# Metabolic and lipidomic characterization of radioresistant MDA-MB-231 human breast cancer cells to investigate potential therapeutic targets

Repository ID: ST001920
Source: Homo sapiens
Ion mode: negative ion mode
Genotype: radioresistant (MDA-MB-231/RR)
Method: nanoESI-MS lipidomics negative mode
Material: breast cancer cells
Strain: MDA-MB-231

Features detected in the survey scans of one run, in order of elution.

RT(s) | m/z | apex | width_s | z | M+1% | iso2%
88 | 642.0 | 3.9e3 | 5 | 1 | 52 | -
88 | 810.5 | 3.8e3 | 2 | - | - | -
88 | 1014.6 | 2.8e3 | 3 | 1 | 66 | -
88 | 556.9 | 5.0e3 | 7 | - | - | -
88 | 783.6 | 4.1e3 | 2 | - | - | -
88 | 552.2 | 4.1e3 | 10 | - | - | -
88 | 721.6 | 3.9e3 | 6 | - | - | -
88 | 614.6 | 3.6e3 | 9 | - | - | -
88 | 883.5 | 3.2e3 | 5 | - | - | -
88 | 614.2 | 5.5e3 | 7 | - | - | -
88 | 790.5 | 5.2e3 | 4 | - | - | -
88 | 844.4 | 3.7e3 | 8 | - | - | -
88 | 722.5 | 3.3e3 | 8 | - | - | -
88 | 742.6 | 2.9e3 | 4 | - | - | -
88 | 818.5 | 6.8e3 | 9 | - | - | -
88 | 718.7 | 6.4e3 | 1 | - | - | -
88 | 808.3 | 6.0e3 | 3 | - | - | -
88 | 577.5 | 5.0e3 | 8 | - | - | -
88 | 616.9 | 3.9e3 | 6 | - | - | -
88 | 1087.6 | 3.5e3 | 7 | - | - | -
88 | 693.7 | 3.4e3 | 2 | - | - | -
88 | 596.9 | 3.2e3 | 3 | - | - | -
88 | 817.7 | 3.2e3 | 5 | - | - | -
88 | 888.6 | 2.9e3 | 7 | - | - | -
88 | 1041.5 | 2.8e3 | 8 | - | - | -
88 | 808.6 | 6.4e3 | 2 | - | - | -
88 | 539.1 | 5.8e3 | 7 | - | - | -
88 | 580.1 | 4.5e3 | 3 | - | - | -
88 | 607.7 | 4.3e3 | 1 | - | - | -
88 | 560.3 | 4.3e3 | 4 | - | - | -
88 | 581.0 | 3.9e3 | 12 | - | - | -
88 | 579.0 | 3.6e3 | 12 | - | - | -
88 | 864.6 | 3.4e3 | 3 | - | - | -
88 | 820.6 | 2.9e3 | 3 | - | - | -
88 | 1012.7 | 2.9e3 | 6 | - | - | -
88 | 834.5 | 4.0e3 | 11 | - | - | -
88 | 589.0 | 3.8e3 | 12 | - | - | -
88 | 550.6 | 3.6e3 | 3 | - | - | -
88 | 757.3 | 3.1e3 | 3 | - | - | -
88 | 600.3 | 2.8e3 | 1 | - | - | -
